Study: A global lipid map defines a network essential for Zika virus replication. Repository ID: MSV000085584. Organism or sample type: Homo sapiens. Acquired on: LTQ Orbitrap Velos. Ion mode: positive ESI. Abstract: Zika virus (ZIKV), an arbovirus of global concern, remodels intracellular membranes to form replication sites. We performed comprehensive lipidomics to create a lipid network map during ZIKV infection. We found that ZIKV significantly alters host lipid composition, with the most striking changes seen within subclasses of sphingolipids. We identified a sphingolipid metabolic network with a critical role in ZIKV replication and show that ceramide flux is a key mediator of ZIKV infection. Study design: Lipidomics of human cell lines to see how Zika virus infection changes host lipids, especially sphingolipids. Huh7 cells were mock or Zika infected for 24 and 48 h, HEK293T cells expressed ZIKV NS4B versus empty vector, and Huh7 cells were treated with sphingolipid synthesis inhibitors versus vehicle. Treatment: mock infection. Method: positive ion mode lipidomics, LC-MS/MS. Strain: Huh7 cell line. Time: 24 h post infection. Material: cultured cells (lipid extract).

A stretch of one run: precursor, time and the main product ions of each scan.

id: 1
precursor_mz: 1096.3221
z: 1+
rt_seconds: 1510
Mz: [545.317, 618.346, 678.505, 688.775, 729.522, 735.758, 782.673, 820.574, 827.525, 829.563, 893.539, 933.799, 938.324, 947.785, 957.459, 979.784, 1011.619, 1012.623, 1013.308, 1029.716, 1032.849, 1036.697, 1037.450, 1039.908, 1046.918, 1047.895, 1049.201, 1053.965, 1061.614, 1065.635, 1068.162, 1069.883, 1075.826, 1076.974, 1079.011, 1080.558]
i: [56, 21, 57, 39, 37, 36, 18, 21, 33, 38, 27, 16, 45, 24, 48, 60, 34, 22, 35, 27, 38, 41, 49, 84, 18, 16, 22, 19, 25, 41, 24, 58, 18, 20, 100, 31]

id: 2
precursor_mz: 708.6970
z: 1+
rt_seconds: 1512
Mz: [449.429, 632.682, 650.587, 652.546, 690.862, 708.694]
i: [3, 78, 100, 3, 16, 22]

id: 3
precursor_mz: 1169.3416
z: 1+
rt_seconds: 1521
Mz: [256.943, 313.187, 516.493, 571.493, 618.624, 664.527, 805.933, 822.741, 835.607, 836.660, 865.718, 903.964, 988.122, 1007.063, 1025.601, 1030.955, 1069.153, 1078.273, 1086.443, 1088.660, 1110.097, 1114.984, 1152.116, 1153.045, 1153.863]
i: [21, 35, 27, 66, 25, 51, 52, 15, 58, 39, 40, 54, 26, 50, 62, 20, 34, 78, 50, 15, 54, 81, 40, 100, 94]

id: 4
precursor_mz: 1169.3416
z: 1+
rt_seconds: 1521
Mz: [465.285, 544.203, 545.237, 599.237, 762.779, 796.364, 829.530, 831.361, 835.650, 849.461, 852.756, 859.542, 862.287, 887.473, 901.554, 940.425, 941.826, 981.971, 1026.058, 1037.533, 1041.629, 1070.927, 1082.086, 1084.971, 1095.884, 1110.973, 1111.730, 1113.686, 1121.775, 1125.847, 1130.020, 1133.147, 1133.991, 1137.214, 1150.924, 1151.897]
i: [23, 17, 11, 24, 12, 17, 18, 18, 21, 30, 19, 20, 12, 15, 21, 28, 29, 25, 13, 18, 25, 11, 18, 29, 42, 12, 13, 66, 15, 32, 16, 21, 21, 40, 20, 100]

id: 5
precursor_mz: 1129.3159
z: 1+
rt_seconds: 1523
Mz: [147.065, 149.045, 167.055, 207.032, 209.012, 221.084, 222.085, 223.079, 225.043, 226.044, 227.041, 239.095, 266.998, 281.051, 282.052, 283.048, 285.010, 299.062, 300.062, 301.059, 341.018, 342.017, 343.017, 344.975, 355.070, 356.070, 357.066, 359.028, 360.028, 361.026, 400.985, 415.036, 416.039, 417.035, 429.090, 430.089]
i: [18, 73, 11, 16, 10, 100, 20, 9, 60, 9, 7, 30, 15, 55, 19, 15, 31, 55, 13, 8, 63, 22, 18, 10, 82, 32, 24, 44, 15, 15, 14, 20, 9, 10, 13, 10]

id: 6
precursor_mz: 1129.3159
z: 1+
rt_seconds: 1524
Mz: [147.066, 149.045, 150.043, 167.056, 207.033, 209.012, 221.085, 222.084, 225.043, 226.043, 239.095, 240.096, 266.999, 281.051, 282.050, 285.010, 286.008, 299.062, 300.061, 326.967, 341.018, 342.017, 344.975, 355.070, 356.070, 359.029, 360.029, 400.985, 401.985, 415.037, 416.039, 418.996, 429.090, 430.089, 475.001, 535.976]
i: [22, 74, 5, 10, 18, 6, 100, 21, 60, 14, 39, 6, 18, 73, 19, 38, 10, 62, 18, 9, 71, 26, 10, 94, 40, 55, 19, 18, 8, 25, 12, 5, 16, 12, 5, 4]

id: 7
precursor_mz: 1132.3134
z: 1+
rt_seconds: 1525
Mz: [147.066, 149.045, 150.044, 151.042, 167.055, 207.032, 221.085, 222.085, 223.082, 225.043, 226.043, 227.039, 239.095, 240.096, 267.000, 281.052, 282.052, 283.049, 285.009, 299.062, 300.062, 301.059, 341.017, 342.019, 343.016, 355.071, 356.071, 357.069, 358.070, 359.029, 360.030, 361.026, 400.988, 415.037, 417.034, 431.094]
i: [16, 76, 12, 20, 12, 21, 100, 28, 30, 55, 14, 17, 28, 12, 11, 59, 24, 25, 22, 39, 25, 26, 42, 29, 35, 59, 36, 42, 15, 30, 18, 30, 12, 13, 18, 12]

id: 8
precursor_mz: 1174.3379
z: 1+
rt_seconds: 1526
Mz: [449.415, 630.025, 811.616, 825.713, 862.797, 922.739, 1013.077, 1049.104, 1078.671, 1084.847, 1092.262, 1113.956, 1117.604, 1130.037, 1130.805, 1141.585, 1156.693]
i: [20, 70, 33, 27, 47, 25, 36, 48, 24, 100, 48, 71, 62, 63, 78, 19, 69]

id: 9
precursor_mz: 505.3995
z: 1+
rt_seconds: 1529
Mz: [137.028, 160.941, 221.174, 253.128, 281.060, 281.909, 283.068, 319.341, 329.224, 335.206, 364.213, 371.270, 372.092, 375.228, 381.383, 394.212, 407.335, 409.364, 417.131, 421.020, 431.476, 433.327, 445.350, 446.970, 447.720, 449.375, 461.388, 469.526, 470.551, 473.299, 475.455, 478.338, 484.830, 487.311, 488.297, 496.824]
i: [3, 3, 4, 6, 10, 6, 9, 3, 8, 4, 3, 4, 3, 4, 4, 4, 6, 3, 11, 9, 5, 4, 6, 38, 12, 12, 9, 8, 4, 10, 5, 5, 5, 100, 23, 6]

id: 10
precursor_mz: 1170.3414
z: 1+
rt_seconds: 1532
Mz: [301.359, 367.232, 530.591, 545.266, 577.650, 755.723, 763.882, 787.718, 817.491, 836.658, 837.842, 851.974, 921.892, 1005.970, 1016.893, 1090.220, 1096.055, 1110.977, 1115.052, 1135.595, 1140.808, 1152.988]
i: [31, 33, 25, 28, 13, 31, 19, 27, 33, 53, 13, 17, 100, 24, 19, 26, 15, 26, 55, 42, 57, 84]

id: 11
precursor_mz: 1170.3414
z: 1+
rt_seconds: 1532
Mz: [357.087, 520.153, 610.388, 681.576, 783.532, 837.579, 849.473, 864.582, 887.564, 923.349, 949.246, 969.716, 990.717, 1031.692, 1057.685, 1088.604, 1094.690, 1110.718, 1112.810, 1113.845, 1114.804, 1130.785, 1151.849, 1152.624]
i: [10, 14, 17, 25, 18, 17, 19, 19, 35, 15, 13, 9, 13, 7, 31, 5, 18, 15, 16, 83, 100, 29, 12, 24]

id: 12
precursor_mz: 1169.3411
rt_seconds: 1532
Mz: [578.445, 606.036, 624.391, 718.930, 800.685, 805.503, 827.716, 832.876, 835.751, 838.667, 845.556, 863.228, 889.325, 896.972, 930.718, 936.790, 947.635, 1019.986, 1033.130, 1057.883, 1079.855, 1081.878, 1087.621, 1100.672, 1106.890, 1109.020, 1109.941, 1111.741, 1113.838, 1123.897, 1133.121, 1133.854, 1135.764, 1151.498, 1152.159, 1167.012]
i: [7, 7, 9, 5, 7, 9, 9, 8, 14, 7, 11, 20, 6, 11, 20, 20, 11, 13, 5, 10, 28, 18, 28, 26, 20, 51, 37, 11, 100, 6, 20, 10, 33, 60, 9, 7]

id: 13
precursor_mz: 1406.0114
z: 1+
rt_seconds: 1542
Mz: [371.170, 577.522, 679.294, 774.031, 813.536, 828.635, 831.509, 835.547, 841.507, 853.716, 855.418, 1022.195, 1039.690, 1040.894, 1070.200, 1071.945, 1089.022, 1151.031, 1172.702, 1243.966, 1252.297, 1253.341, 1262.652, 1263.749, 1274.920, 1294.215, 1320.819, 1337.903, 1342.714, 1363.337, 1367.764, 1370.171, 1377.143, 1387.568, 1388.349, 1389.179]
i: [15, 30, 15, 11, 14, 26, 19, 17, 13, 11, 19, 11, 17, 38, 26, 21, 11, 25, 13, 12, 16, 17, 12, 35, 13, 29, 100, 43, 12, 26, 22, 38, 18, 72, 28, 61]

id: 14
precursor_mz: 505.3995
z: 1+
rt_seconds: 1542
Mz: [139.108, 147.050, 221.047, 223.147, 253.151, 269.026, 281.062, 282.157, 283.127, 299.006, 300.330, 301.196, 303.341, 329.329, 337.349, 343.159, 349.213, 416.188, 417.069, 418.366, 419.096, 421.445, 423.173, 437.102, 438.349, 445.233, 447.330, 448.227, 449.338, 463.133, 469.430, 471.677, 482.515, 487.459, 488.290, 497.270]
i: [5, 5, 11, 15, 10, 8, 60, 39, 85, 11, 10, 16, 5, 13, 5, 10, 5, 7, 59, 14, 6, 7, 6, 8, 6, 20, 34, 15, 6, 10, 13, 6, 6, 100, 20, 7]

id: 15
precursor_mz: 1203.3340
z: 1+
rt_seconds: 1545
Mz: [250.265, 251.081, 265.091, 267.041, 268.133, 269.072, 281.107, 282.185, 283.060, 299.114, 324.976, 326.126, 326.976, 340.986, 342.082, 343.098, 355.082, 356.122, 356.995, 359.024, 360.036, 361.045, 369.155, 415.034, 416.215, 429.135, 430.147, 431.147, 503.135, 504.174, 505.156, 577.283, 814.702, 1170.997, 1186.635, 1187.383]
i: [5, 4, 6, 16, 11, 5, 41, 16, 15, 7, 19, 5, 9, 42, 20, 13, 79, 25, 22, 9, 5, 5, 8, 10, 7, 100, 67, 47, 44, 27, 22, 3, 4, 4, 17, 16]

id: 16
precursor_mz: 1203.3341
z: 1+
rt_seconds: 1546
Mz: [281.082, 282.077, 295.229, 299.000, 325.046, 325.994, 327.034, 341.011, 342.083, 355.072, 356.079, 359.012, 415.099, 429.078, 430.137, 503.062, 504.126, 578.258, 726.361, 1184.980, 1186.392]
i: [44, 18, 3, 9, 14, 8, 4, 34, 12, 72, 23, 6, 12, 100, 49, 41, 33, 5, 4, 3, 19]

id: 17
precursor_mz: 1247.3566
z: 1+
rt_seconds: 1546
Mz: [878.561, 899.721, 1111.483, 1127.811, 1164.205, 1202.024, 1217.068]
i: [51, 23, 28, 56, 26, 76, 100]

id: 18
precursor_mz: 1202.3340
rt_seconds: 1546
Mz: [265.076, 267.050, 268.987, 281.025, 295.075, 299.045, 325.058, 326.922, 340.975, 355.056, 359.036, 415.012, 429.052, 503.130, 1169.409, 1184.432, 1185.472]
i: [5, 8, 4, 40, 4, 4, 10, 5, 34, 78, 5, 9, 100, 64, 4, 6, 8]

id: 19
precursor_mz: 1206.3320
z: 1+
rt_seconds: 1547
Mz: [265.053, 267.073, 268.041, 269.031, 269.863, 280.994, 282.069, 283.093, 299.986, 325.021, 327.100, 327.970, 329.093, 341.075, 342.100, 343.047, 344.976, 355.037, 356.126, 357.055, 358.211, 359.007, 359.967, 429.068, 430.153, 431.160, 432.072, 433.087, 503.089, 504.132, 505.162, 506.144, 507.262, 1150.291, 1187.790, 1189.294]
i: [18, 18, 10, 8, 8, 71, 30, 22, 8, 23, 30, 9, 15, 42, 32, 44, 8, 61, 60, 100, 20, 13, 9, 74, 60, 71, 55, 33, 49, 45, 55, 18, 17, 11, 11, 30]

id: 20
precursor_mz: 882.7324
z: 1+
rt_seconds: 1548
Mz: [197.069, 237.110, 395.416, 545.530, 599.545, 601.583, 613.630, 625.644, 681.668, 865.687]
i: [100, 6, 3, 4, 5, 4, 4, 4, 34, 50]

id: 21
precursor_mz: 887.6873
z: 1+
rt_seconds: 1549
Mz: [691.665, 872.699]
i: [50, 100]

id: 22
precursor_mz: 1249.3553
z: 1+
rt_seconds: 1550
Mz: [310.971, 401.941, 679.247, 719.542, 744.831, 865.699, 888.631, 896.918, 901.634, 911.730, 939.801, 944.479, 948.077, 971.968, 979.644, 1028.129, 1100.474, 1142.443, 1163.169, 1173.925, 1184.657, 1187.885, 1189.421, 1191.871, 1208.814, 1211.474, 1212.653, 1213.621, 1228.009, 1232.029, 1232.722]
i: [29, 12, 15, 37, 8, 35, 18, 9, 53, 9, 22, 22, 33, 29, 10, 28, 54, 18, 43, 23, 12, 21, 100, 61, 13, 34, 42, 47, 15, 57, 17]

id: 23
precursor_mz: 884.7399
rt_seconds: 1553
Mz: [197.070, 198.112, 199.170, 237.217, 281.210, 287.254, 309.325, 546.502, 555.542, 556.506, 599.747, 600.622, 601.508, 602.523, 603.539, 615.528, 616.581, 625.744, 627.683, 628.823, 629.558, 630.508, 631.639, 643.488, 644.520, 657.695, 681.761, 682.776, 683.756, 743.829, 797.681, 799.748, 824.729, 857.949, 866.866, 867.770]
i: [100, 49, 10, 12, 8, 7, 10, 8, 20, 50, 10, 11, 15, 25, 32, 20, 14, 7, 8, 9, 33, 27, 7, 9, 13, 9, 8, 30, 39, 38, 7, 7, 11, 6, 15, 94]

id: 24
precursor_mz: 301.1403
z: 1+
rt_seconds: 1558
Mz: [129.053, 139.159, 165.043, 172.999, 200.985, 209.126, 216.006, 223.261, 227.172, 233.110, 240.266, 241.143, 242.012, 245.163, 257.229, 269.258, 273.331, 282.115, 283.253, 284.316, 299.120]
i: [26, 9, 10, 8, 6, 15, 8, 28, 25, 10, 100, 11, 10, 70, 16, 18, 42, 16, 70, 22, 24]

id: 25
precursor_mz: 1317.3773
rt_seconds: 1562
Mz: [592.454, 656.623, 846.861, 871.648, 967.097, 997.811, 1153.851, 1232.517, 1258.692, 1268.030, 1273.828, 1280.848, 1298.380, 1299.439, 1300.097]
i: [20, 44, 28, 14, 30, 12, 60, 31, 20, 42, 18, 21, 45, 44, 100]

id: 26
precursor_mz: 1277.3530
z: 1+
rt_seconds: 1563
Mz: [266.963, 267.991, 268.973, 281.012, 282.082, 283.055, 297.014, 299.151, 324.973, 326.136, 327.036, 328.020, 329.001, 339.029, 341.034, 342.023, 343.007, 355.000, 356.000, 357.102, 359.043, 368.969, 414.966, 416.008, 429.027, 430.116, 431.054, 503.034, 504.172, 505.062, 1039.257, 1260.140, 1261.431]
i: [6, 4, 3, 49, 13, 7, 5, 11, 11, 5, 6, 7, 3, 3, 43, 16, 11, 100, 41, 23, 4, 5, 7, 5, 73, 46, 43, 41, 27, 20, 4, 4, 8]

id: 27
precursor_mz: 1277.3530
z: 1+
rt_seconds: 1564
Mz: [265.047, 266.983, 281.034, 282.073, 299.055, 325.045, 326.138, 327.090, 328.135, 341.008, 342.032, 355.041, 356.091, 359.038, 369.074, 415.074, 416.292, 429.139, 430.055, 503.121, 504.182, 577.257, 1240.859, 1244.261, 1259.264, 1260.339]
i: [3, 12, 44, 8, 5, 14, 4, 10, 3, 27, 9, 100, 27, 7, 6, 5, 6, 83, 30, 27, 40, 5, 4, 7, 7, 11]

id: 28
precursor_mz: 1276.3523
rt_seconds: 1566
Mz: [267.051, 281.004, 295.062, 324.909, 326.926, 340.995, 355.028, 358.944, 369.002, 415.081, 429.045, 503.070, 577.216, 1241.218, 1243.249, 1258.047, 1259.298]
i: [8, 41, 3, 10, 7, 34, 100, 5, 8, 15, 100, 44, 6, 3, 4, 4, 14]

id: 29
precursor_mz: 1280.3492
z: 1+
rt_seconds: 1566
Mz: [267.047, 281.033, 282.079, 283.119, 299.034, 325.053, 326.220, 327.050, 328.050, 341.078, 342.057, 342.992, 344.135, 344.955, 355.075, 356.049, 357.058, 358.123, 359.024, 360.956, 371.275, 429.138, 430.106, 431.082, 432.269, 433.181, 503.023, 504.168, 505.163, 506.131, 507.181, 578.600, 579.321, 653.382, 1262.650, 1263.437]
i: [7, 54, 14, 28, 6, 15, 20, 13, 8, 48, 7, 18, 8, 8, 100, 59, 62, 19, 10, 8, 8, 50, 64, 68, 17, 12, 29, 34, 23, 13, 8, 5, 9, 8, 13, 13]

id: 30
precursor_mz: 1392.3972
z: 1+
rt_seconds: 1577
Mz: [719.452, 799.583, 817.535, 975.265, 1045.054, 1139.790, 1219.000, 1223.701, 1242.463, 1296.078, 1308.353, 1312.213, 1317.444, 1336.137, 1357.427, 1359.148, 1375.901]
i: [87, 30, 75, 25, 45, 48, 22, 28, 97, 50, 49, 37, 55, 100, 51, 35, 60]
